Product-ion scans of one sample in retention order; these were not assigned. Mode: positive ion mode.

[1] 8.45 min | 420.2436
• 277.1693 = 100
• 144.0793 = 73
• 420.2431 = 64
• 278.1724 = 20
• 105.0678 = 12
• 149.0224 = 8
• 145.0829 = 7
• 185.0779 = 3
• 173.1082 = 2
• 279.1742 = 2
• 150.0258 = 2
• 143.0732 = 2

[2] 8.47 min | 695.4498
• 133.0846 = 100
• 177.1124 = 47
• 124.0786 = 45
• 102.0658 = 28
• 146.0926 = 22
• 153.1001 = 19
• 109.0739 = 15
• 191.1277 = 15
• 131.0875 = 12
• 129.0891 = 12
• 147.0995 = 12
• 117.0894 = 11
• 103.0723 = 11
• 168.1073 = 11
• 178.1132 = 11
• 197.1273 = 9
• 131.0694 = 9
• 235.1524 = 8

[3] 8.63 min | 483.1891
• 229.1541 = 100
• 295.0576 = 22
• 230.1573 = 21
• 475.0902 = 13
• 133.0846 = 13
• 190.0318 = 12
• 120.0795 = 10
• 177.1098 = 8
• 102.0658 = 8
• 199.0539 = 6
• 124.0783 = 6
• 296.0547 = 6
• 131.0866 = 6
• 144.0794 = 5
• 178.0326 = 5
• 303.0609 = 5
• 183.1505 = 5
• 476.0938 = 5

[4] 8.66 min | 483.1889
• 229.1545 = 100
• 230.1581 = 12
• 133.0849 = 9
• 295.0573 = 9
• 124.0796 = 6
• 177.1122 = 6
• 475.0908 = 6
• 483.1879 = 6
• 146.0928 = 5
• 102.0658 = 4
• 109.0738 = 4
• 355.1201 = 4
• 131.0865 = 4
• 296.1042 = 4
• 418.1445 = 4
• 160.1097 = 4
• 183.1493 = 3
• 191.1277 = 3

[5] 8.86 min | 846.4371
• 437.1931 = 100
• 415.2117 = 24
• 119.0838 = 24
• 133.0851 = 20
• 438.1969 = 17
• 281.1398 = 8
• 131.0869 = 7
• 103.0741 = 7
• 177.1110 = 6
• 416.2150 = 6
• 131.1043 = 5
• 238.1658 = 5
• 131.0688 = 4
• 135.0793 = 4
• 149.1176 = 4
• 215.1383 = 3
• 146.0905 = 3
• 120.0883 = 3

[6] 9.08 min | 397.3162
• 144.0802 = 100
• 105.0703 = 48
• 239.2112 = 45
• 129.0992 = 41
• 257.2005 = 37
• 262.1204 = 34
• 153.0531 = 34
• 190.0341 = 32
• 251.0898 = 32
• 199.1785 = 32
• 159.9670 = 26
• 343.1280 = 26
• 248.0990 = 25
• 142.9358 = 24
• 177.1077 = 24
• 195.1314 = 24
• 226.9437 = 23
• 160.0181 = 23

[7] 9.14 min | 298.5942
• 144.0795 = 100
• 190.0323 = 18
• 117.0682 = 11
• 145.0834 = 8
• 143.0718 = 8
• 120.0421 = 6
• 256.0569 = 4
• 173.0706 = 4
• 178.0315 = 4
• 191.0354 = 3
• 155.0589 = 3
• 139.0310 = 3
• 115.0530 = 3
• 150.0361 = 3
• 211.0379 = 2
• 100.0200 = 2
• 180.0474 = 2
• 95.0586 = 2

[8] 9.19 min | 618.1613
• 324.1136 = 100
• 317.0383 = 97
• 618.1636 = 35
• 133.0845 = 25
• 325.1174 = 17
• 318.0410 = 14
• 177.1124 = 11
• 102.0658 = 11
• 109.0736 = 10
• 319.0348 = 8
• 191.1279 = 7
• 131.0871 = 7
• 124.0794 = 7
• 147.1001 = 7
• 153.1005 = 6
• 103.0739 = 6
• 326.1105 = 5
• 278.1259 = 5

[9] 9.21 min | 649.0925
• 649.0938 = 100
• 133.0844 = 58
• 301.9808 = 41
• 177.1118 = 26
• 102.0654 = 25
• 302.9870 = 21
• 131.0870 = 19
• 302.1323 = 19
• 471.0589 = 18
• 319.9751 = 15
• 109.0736 = 15
• 146.0929 = 15
• 124.0791 = 14
• 348.9764 = 13
• 144.0791 = 13
• 191.1273 = 12
• 147.1001 = 12
• 384.0469 = 12

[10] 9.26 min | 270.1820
• 95.0843 = 100
• 105.0694 = 96
• 179.0352 = 92
• 210.9713 = 78
• 120.0778 = 77
• 107.0850 = 71
• 151.0712 = 70
• 113.9593 = 67
• 167.0621 = 67
• 170.9775 = 67
• 115.0494 = 64
• 113.0953 = 62
• 116.9683 = 62
• 181.1049 = 62
• 109.0091 = 58
• 211.1441 = 58
• 185.0787 = 56
• 182.0795 = 52

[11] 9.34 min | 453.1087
• 144.0813 = 100
• 180.0397 = 60
• 311.2659 = 34
• 208.9647 = 32
• 215.0757 = 30
• 237.0578 = 30
• 256.0531 = 30
• 434.3443 = 30
• 109.0769 = 28
• 185.0752 = 28
• 226.1530 = 27
• 302.9839 = 27
• 157.0827 = 26
• 167.0529 = 26
• 158.0927 = 26
• 337.0639 = 26
• 410.1492 = 26
• 335.9569 = 25

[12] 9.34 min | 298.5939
• 144.0796 = 100
• 105.0677 = 38
• 296.2007 = 20
• 122.0950 = 17
• 190.0314 = 15
• 145.0828 = 12
• 295.0560 = 10
• 256.0574 = 6
• 157.1010 = 4
• 106.0716 = 4
• 282.2773 = 3
• 257.2479 = 3
• 142.0315 = 3
• 180.0485 = 2
• 143.0719 = 2
• 123.0981 = 2
• 173.0701 = 2
• 297.0520 = 2

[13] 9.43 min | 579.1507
• 317.0385 = 100
• 285.1022 = 38
• 579.1530 = 25
• 133.0843 = 23
• 318.0403 = 16
• 147.1004 = 8
• 286.1084 = 7
• 102.0661 = 7
• 124.0792 = 6
• 177.1122 = 6
• 319.0339 = 6
• 153.0999 = 6
• 109.0736 = 6
• 103.0733 = 5
• 117.0897 = 5
• 129.0891 = 4
• 138.0953 = 4
• 101.0570 = 3

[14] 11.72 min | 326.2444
• 326.2467 = 100
• 126.0345 = 36
• 215.8869 = 35
• 144.0794 = 32
• 105.0670 = 31
• 128.9626 = 23
• 241.0903 = 21
• 186.8740 = 21
• 211.8826 = 19
• 135.9282 = 18
• 192.8893 = 18
• 107.9662 = 17
• 109.1027 = 17
• 209.9286 = 17
• 225.8638 = 16
• 297.1782 = 16
• 95.0844 = 16
• 269.1173 = 16

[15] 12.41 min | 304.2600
• 304.2646 = 100
• 105.0697 = 45
• 168.8657 = 37
• 301.1581 = 33
• 122.0923 = 32
• 144.0824 = 27
• 114.0898 = 25
• 125.0955 = 24
• 234.1982 = 23
• 112.0835 = 22
• 123.0473 = 22
• 162.0873 = 22
• 245.0432 = 22
• 228.0752 = 19
• 113.0583 = 18
• 133.1033 = 17
• 116.0134 = 16
• 141.1110 = 16

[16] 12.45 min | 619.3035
• 619.3051 = 100
• 119.0835 = 25
• 601.2966 = 6
• 120.0860 = 4
• 602.3024 = 4
• 553.2638 = 3
• 554.2567 = 3
• 570.7035 = 3
• 603.2958 = 3
• 304.2591 = 3
• 173.0639 = 3
• 107.9651 = 2
• 258.1456 = 2
• 323.1855 = 2
• 337.3107 = 2
• 133.0850 = 2
• 256.1659 = 2
• 129.0549 = 2

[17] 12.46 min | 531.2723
• 119.0839 = 100
• 133.0634 = 13
• 120.0877 = 13
• 141.1117 = 11
• 263.1271 = 8
• 111.0430 = 3
• 112.0853 = 2
• 107.0837 = 2

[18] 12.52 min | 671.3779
• 141.1121 = 100
• 323.1848 = 33
• 112.0859 = 24
• 119.0830 = 19
• 531.2730 = 19
• 267.1207 = 17
• 489.2489 = 12
• 133.0843 = 9
• 415.1719 = 9
• 459.2773 = 9
• 98.0685 = 8
• 545.3154 = 8
• 95.0839 = 7
• 133.0652 = 7
• 324.1889 = 7
• 433.1842 = 7
• 177.1127 = 6
• 135.0011 = 6

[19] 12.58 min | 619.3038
• 619.3065 = 100
• 119.0836 = 18
• 120.0901 = 10
• 353.2682 = 7
• 205.1063 = 6
• 133.0849 = 6
• 601.3025 = 5
• 300.9099 = 5
• 320.9303 = 5
• 551.2277 = 5
• 238.1797 = 4
• 318.9226 = 4
• 136.1146 = 3
• 391.1833 = 3
• 117.0514 = 3
• 417.2498 = 3
• 95.0482 = 3
• 152.1160 = 3

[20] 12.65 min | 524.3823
• 239.2377 = 100
• 359.2414 = 94
• 360.2457 = 74
• 313.2740 = 73
• 359.7464 = 69
• 360.7444 = 64
• 133.0846 = 62
• 327.2034 = 40
• 479.2498 = 34
• 314.2766 = 29
• 387.2000 = 28
• 405.2175 = 26
• 241.0197 = 25
• 353.2654 = 24
• 301.2152 = 23
• 331.2856 = 23
• 240.1289 = 21
• 320.8632 = 21

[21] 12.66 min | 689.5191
• 354.2690 = 100
• 226.9514 = 85
• 353.2665 = 83
• 355.2690 = 52
• 158.9629 = 28
• 295.1167 = 21
• 524.8843 = 20
• 541.3114 = 20
• 313.2728 = 14
• 239.2374 = 13
• 119.0850 = 12
• 407.2465 = 11
• 145.9606 = 11
• 287.1936 = 10
• 242.8465 = 10
• 685.4420 = 10
• 523.8773 = 9
• 216.9264 = 9

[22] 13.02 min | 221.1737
• 96.9354 = 100
• 114.9459 = 47
• 165.0550 = 43
• 121.0986 = 35
• 103.0529 = 32
• 137.9633 = 32
• 97.0631 = 30
• 105.0427 = 29
• 132.9567 = 26
• 108.0506 = 24
• 177.9526 = 24
• 159.9444 = 23
• 149.0220 = 23
• 95.0829 = 22
• 131.9719 = 22
• 141.9366 = 22
• 102.9450 = 21
• 135.0455 = 21

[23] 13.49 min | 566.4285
• 387.2767 = 100
• 388.2737 = 60
• 387.7783 = 55
• 388.7740 = 25
• 254.1444 = 22
• 226.9506 = 16
• 386.2742 = 13
• 267.2683 = 12
• 255.1441 = 12
• 507.2840 = 10
• 241.0198 = 9
• 386.7758 = 9
• 362.9278 = 8
• 389.2748 = 8
• 95.0837 = 8
• 522.2315 = 6
• 385.7724 = 6
• 489.2687 = 5

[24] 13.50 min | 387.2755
• 254.1431 = 100
• 241.0228 = 76
• 387.2751 = 40
• 95.0831 = 38
• 385.2902 = 25
• 111.1156 = 23
• 255.1414 = 23
• 149.0224 = 20
• 296.3291 = 19
• 184.8881 = 16
• 210.9896 = 12
• 267.2684 = 12
• 208.9962 = 12
• 147.0975 = 11
• 383.3073 = 11
• 384.3073 = 11
• 149.0438 = 11
• 122.0935 = 10

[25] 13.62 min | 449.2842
• 381.2966 = 100
• 381.3247 = 14
• 379.3180 = 11
• 386.2072 = 11
• 167.1440 = 9
• 135.1015 = 8
• 133.0821 = 8
• 140.9602 = 8
• 128.1081 = 8
• 149.0221 = 8
• 195.1380 = 8
• 125.1294 = 7
• 182.9698 = 7
• 205.0448 = 7
• 336.2115 = 7
• 403.2818 = 7
• 333.1899 = 7
• 447.2853 = 7

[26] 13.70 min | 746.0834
• 382.3008 = 100
• 383.3041 = 73
• 381.2972 = 69
• 387.2771 = 40
• 709.3790 = 22
• 387.7775 = 19
• 566.4290 = 17
• 388.2762 = 17
• 267.2681 = 13
• 388.7767 = 11
• 744.5826 = 11
• 384.3057 = 11
• 566.9329 = 8
• 567.9293 = 7
• 567.4279 = 7
• 141.1120 = 6
• 710.3911 = 6
• 341.3070 = 6

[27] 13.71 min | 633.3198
• 633.3221 = 100
• 119.0843 = 80
• 226.9509 = 60
• 158.9622 = 43
• 120.0866 = 23
• 111.0422 = 19
• 362.9210 = 17
• 95.0830 = 16
• 629.4710 = 15
• 294.9315 = 15
• 177.0927 = 13
• 487.4084 = 12
• 320.2590 = 11
• 395.1972 = 11
• 313.2724 = 10
• 631.4802 = 10
• 257.0919 = 10
• 255.2335 = 10

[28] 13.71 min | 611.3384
• 609.3415 = 100
• 119.0837 = 36
• 329.2329 = 11
• 611.3416 = 11
• 183.1722 = 8
• 309.2785 = 7
• 133.0863 = 7
• 221.1363 = 6
• 185.0823 = 6
• 226.9527 = 6
• 609.4027 = 6
• 463.2961 = 6
• 184.8881 = 6
• 507.2173 = 5
• 251.1301 = 5
• 133.0627 = 5
• 158.9707 = 5
• 415.2557 = 5

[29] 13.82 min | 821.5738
• 141.1124 = 100
• 119.0840 = 45
• 112.0851 = 30
• 722.4980 = 13
• 681.4718 = 11
• 133.0633 = 7
• 142.1153 = 7
• 682.4747 = 6
• 98.0690 = 6
• 120.0869 = 6
• 723.5018 = 5
• 226.9505 = 3
• 679.4630 = 3
• 588.4230 = 3
• 146.0953 = 3
• 111.0427 = 3
• 129.0540 = 3
• 413.3265 = 2

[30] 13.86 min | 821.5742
• 141.1122 = 100
• 119.0839 = 50
• 112.0854 = 29
• 681.4707 = 14
• 722.4984 = 14
• 723.5034 = 6
• 120.0875 = 6
• 98.0693 = 6
• 682.4748 = 6
• 679.4570 = 5
• 142.1144 = 5
• 146.0957 = 4
• 545.3842 = 3
• 133.0632 = 3
• 724.5070 = 2
• 413.3255 = 2
• 588.4236 = 2
• 680.4635 = 2

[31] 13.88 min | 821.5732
• 141.1122 = 100
• 119.0840 = 54
• 112.0850 = 33
• 681.4716 = 15
• 722.4994 = 13
• 142.1154 = 7
• 682.4747 = 7
• 723.5001 = 7
• 98.0690 = 6
• 120.0874 = 5
• 146.0953 = 5
• 679.4555 = 4
• 133.0631 = 3
• 588.4270 = 3
• 545.3830 = 3
• 547.3987 = 3
• 413.3260 = 2
• 113.0870 = 2

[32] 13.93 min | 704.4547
• 704.4578 = 100
• 119.0839 = 35
• 120.0876 = 13
• 226.9511 = 6
• 683.4783 = 3
• 129.0537 = 2
• 111.0427 = 1
• 158.9644 = 1
• 121.0918 = 1
• 563.4989 = 1
• 135.0807 = 1
• 569.3819 = 1
• 684.4805 = 1

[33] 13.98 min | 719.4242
• 719.4281 = 100
• 577.5214 = 5
• 226.9508 = 4
• 578.5240 = 2
• 158.9640 = 2
• 497.2762 = 1
• 242.9272 = 1
• 119.0831 = 1
• 135.1174 = 1
• 243.9411 = 1
• 308.8963 = 1
• 177.1128 = 1
• 133.0841 = 1
• 99.0795 = 1

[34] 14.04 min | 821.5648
• 141.1121 = 100
• 119.0839 = 54
• 112.0853 = 30
• 722.4987 = 17
• 681.4709 = 15
• 142.1145 = 7
• 98.0691 = 7
• 723.5020 = 7
• 682.4760 = 7
• 679.4554 = 5
• 120.0873 = 4
• 146.0953 = 3
• 588.4254 = 3
• 133.0629 = 3
• 111.0424 = 3
• 129.0533 = 3
• 680.4592 = 2
• 413.3257 = 2

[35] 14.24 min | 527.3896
• 141.1116 = 100
• 527.3898 = 35
• 112.0858 = 23
• 133.0851 = 20
• 184.8883 = 19
• 177.1126 = 17
• 158.9642 = 11
• 252.8739 = 11
• 523.5964 = 10
• 129.9875 = 10
• 327.1983 = 10
• 320.8605 = 7
• 524.6004 = 6
• 226.9490 = 6
• 253.8758 = 5
• 413.2658 = 5
• 525.3891 = 4
• 414.2665 = 4

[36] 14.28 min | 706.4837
• 133.0850 = 100
• 226.9515 = 81
• 177.1119 = 46
• 221.1368 = 33
• 144.0758 = 26
• 117.0886 = 25
• 158.9639 = 25
• 563.5007 = 20
• 703.4537 = 16
• 124.0789 = 15
• 131.0673 = 13
• 703.5336 = 13
• 265.9616 = 12
• 362.9283 = 12
• 129.9876 = 11
• 166.0905 = 10
• 102.0656 = 10
• 430.9131 = 10

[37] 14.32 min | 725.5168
• 226.9511 = 100
• 119.0831 = 73
• 129.9854 = 57
• 721.5983 = 33
• 195.0026 = 31
• 109.0984 = 29
• 177.1125 = 28
• 117.0919 = 26
• 120.0876 = 25
• 184.8887 = 21
• 145.1204 = 21
• 216.9229 = 21
• 685.4399 = 21
• 723.4161 = 20
• 133.0841 = 19
• 722.6177 = 19
• 456.8362 = 19
• 113.0584 = 19

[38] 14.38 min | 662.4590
• 523.4706 = 100
• 311.2924 = 41
• 133.0854 = 35
• 226.9493 = 31
• 524.4738 = 31
• 205.1056 = 18
• 157.1210 = 17
• 662.4504 = 17
• 252.8763 = 16
• 177.1139 = 16
• 388.8522 = 16
• 320.8629 = 13
• 265.9637 = 12
• 109.0985 = 11
• 158.9630 = 11
• 99.0773 = 9
• 660.5076 = 9
• 459.2836 = 9

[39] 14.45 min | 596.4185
• 226.9511 = 100
• 158.9645 = 61
• 177.1115 = 56
• 129.9858 = 43
• 320.8629 = 38
• 184.8895 = 30
• 133.0841 = 28
• 252.8751 = 27
• 294.9398 = 25
• 107.9633 = 24
• 297.2714 = 21
• 155.0982 = 20
• 265.9570 = 19
• 254.1395 = 18
• 144.0759 = 18
• 146.0923 = 18
• 216.9228 = 17
• 593.5074 = 17

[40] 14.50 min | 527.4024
• 133.0842 = 100
• 327.2005 = 90
• 523.6013 = 64
• 177.1127 = 55
• 518.8893 = 51
• 519.3945 = 32
• 521.3673 = 26
• 527.4027 = 26
• 144.0771 = 25
• 509.4080 = 24
• 221.1378 = 22
• 141.1131 = 20
• 158.9622 = 20
• 151.0938 = 17
• 395.2261 = 17
• 524.4757 = 17
• 97.0990 = 16
• 166.0912 = 16

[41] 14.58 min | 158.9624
• 144.0806 = 100
• 115.0541 = 57
• 143.0710 = 42
• 142.0626 = 34
• 155.0595 = 32
• 102.0897 = 27
• 104.0473 = 27
• 105.0319 = 25
• 123.0747 = 22
• 145.9426 = 20
• 130.0670 = 19
• 134.0955 = 19
• 117.0671 = 19
• 117.0545 = 18
• 118.0572 = 5

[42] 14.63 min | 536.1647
• 281.0511 = 100
• 299.0604 = 71
• 147.0643 = 64
• 149.0434 = 41
• 415.0380 = 34
• 282.0524 = 29
• 129.9863 = 26
• 326.9663 = 25
• 265.9614 = 23
• 226.9491 = 22
• 416.0402 = 19
• 300.0620 = 17
• 341.0190 = 16
• 283.0487 = 16
• 417.0359 = 16
• 503.1056 = 15
• 223.0626 = 15
• 221.0826 = 13

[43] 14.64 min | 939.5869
• 226.9498 = 100
• 158.9619 = 41
• 129.9865 = 30
• 265.9626 = 27
• 362.9258 = 26
• 430.9115 = 21
• 734.4673 = 21
• 937.5719 = 21
• 243.9406 = 16
• 446.8893 = 16
• 294.9381 = 16
• 471.2366 = 15
• 736.4756 = 12
• 591.4947 = 11
• 391.9126 = 10
• 528.3040 = 10
• 242.9200 = 9
• 637.3173 = 9

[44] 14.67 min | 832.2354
• 355.0697 = 100
• 221.0839 = 43
• 281.0512 = 43
• 356.0708 = 36
• 299.0613 = 25
• 149.0436 = 23
• 239.0943 = 22
• 147.0647 = 21
• 341.0174 = 18
• 415.0377 = 16
• 357.0684 = 16
• 429.0886 = 13
• 503.1064 = 12
• 282.0522 = 12
• 225.0430 = 10
• 207.0324 = 9
• 359.0287 = 9
• 222.0844 = 9

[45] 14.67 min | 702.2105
• 355.0694 = 100
• 226.9510 = 69
• 371.1008 = 59
• 223.0629 = 53
• 356.0712 = 38
• 281.0518 = 33
• 119.0842 = 28
• 357.0664 = 25
• 372.1032 = 25
• 266.9987 = 25
• 429.0904 = 24
• 297.0823 = 21
• 299.0617 = 21
• 341.0177 = 19
• 359.0292 = 18
• 362.9272 = 18
• 445.1198 = 17
• 149.0444 = 16

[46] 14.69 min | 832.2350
• 355.0699 = 100
• 281.0511 = 38
• 221.0844 = 34
• 356.0707 = 28
• 239.0946 = 25
• 147.0643 = 23
• 299.0618 = 22
• 357.0673 = 18
• 149.0437 = 17
• 429.0895 = 16
• 415.0359 = 15
• 341.0173 = 12
• 359.0292 = 10
• 503.1094 = 9
• 207.0325 = 9
• 225.0425 = 9
• 282.0522 = 9
• 222.0852 = 8

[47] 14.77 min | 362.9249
• 158.9642 = 100
• 226.9504 = 28
• 361.1466 = 21
• 184.8886 = 21
• 284.2922 = 15
• 129.9865 = 11
• 105.0313 = 5
• 255.0838 = 5
• 163.0750 = 4
• 105.0691 = 4
• 141.1133 = 4
• 99.0062 = 4
• 114.0638 = 4
• 110.9879 = 3
• 164.0767 = 3
• 151.0995 = 3
• 191.9660 = 3
• 107.9649 = 3

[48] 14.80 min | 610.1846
• 355.0698 = 100
• 221.0843 = 38
• 356.0702 = 28
• 281.0509 = 21
• 299.0617 = 18
• 357.0688 = 16
• 266.9976 = 15
• 149.0435 = 14
• 239.0943 = 14
• 147.0649 = 14
• 285.0097 = 13
• 400.9846 = 13
• 415.0378 = 10
• 610.1840 = 10
• 283.0488 = 5
• 222.0860 = 5
• 282.0506 = 5
• 226.9514 = 4

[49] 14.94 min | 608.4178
• 608.4193 = 100
• 355.0703 = 17
• 265.9622 = 10
• 129.9861 = 8
• 226.9515 = 8
• 475.3143 = 5
• 281.0510 = 5
• 221.0843 = 4
• 356.0711 = 4
• 531.3844 = 4
• 587.4432 = 4
• 147.0640 = 4
• 263.1647 = 4
• 197.9739 = 3
• 158.9643 = 3
• 239.0946 = 3
• 177.1284 = 3
• 357.0674 = 3

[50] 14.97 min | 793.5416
• 141.1122 = 100
• 119.0839 = 31
• 112.0853 = 30
• 694.4663 = 22
• 133.0631 = 10
• 651.4247 = 10
• 695.4685 = 8
• 142.1143 = 7
• 517.3524 = 7
• 98.0696 = 7
• 239.2367 = 6
• 560.3944 = 5
• 385.2948 = 4
• 652.4286 = 4
• 226.9510 = 4
• 519.3650 = 4
• 665.4421 = 4
• 111.0414 = 3

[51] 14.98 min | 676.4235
• 676.4258 = 100
• 119.0836 = 16
• 120.0876 = 7
• 239.2367 = 5
• 240.2400 = 5
• 386.2971 = 4
• 135.0795 = 3
• 226.9504 = 3
• 136.0821 = 3
• 537.4877 = 3
• 111.0423 = 3
• 521.3731 = 2
• 387.3014 = 2
• 265.9608 = 2
• 520.3703 = 2
• 419.1810 = 2
• 129.0545 = 1
• 95.0828 = 1

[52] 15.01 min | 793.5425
• 141.1122 = 100
• 119.0839 = 26
• 112.0852 = 26
• 694.4683 = 25
• 695.4718 = 10
• 651.4244 = 10
• 517.3510 = 7
• 385.2950 = 6
• 133.0635 = 6
• 142.1148 = 5
• 239.2364 = 4
• 652.4283 = 4
• 665.4404 = 4
• 560.3923 = 4
• 226.9514 = 4
• 98.0694 = 4
• 111.0426 = 3
• 653.4359 = 3

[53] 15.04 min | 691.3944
• 691.3981 = 100
• 226.9503 = 50
• 313.2756 = 27
• 341.3054 = 23
• 227.2000 = 21
• 311.2934 = 21
• 265.9632 = 18
• 216.9224 = 18
• 158.9643 = 13
• 129.9861 = 13
• 549.4882 = 13
• 265.2476 = 12
• 309.2763 = 10
• 401.9403 = 8
• 550.4897 = 8
• 362.9256 = 8
• 653.5693 = 8
• 415.3470 = 7

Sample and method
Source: Xenorhabdus
Mass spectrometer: impact
Preparation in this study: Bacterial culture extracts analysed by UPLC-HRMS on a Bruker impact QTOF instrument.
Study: Xenorhabdus Photorhabdus GoetheUni
Keywords: Xenorhabdus, Photorhabus
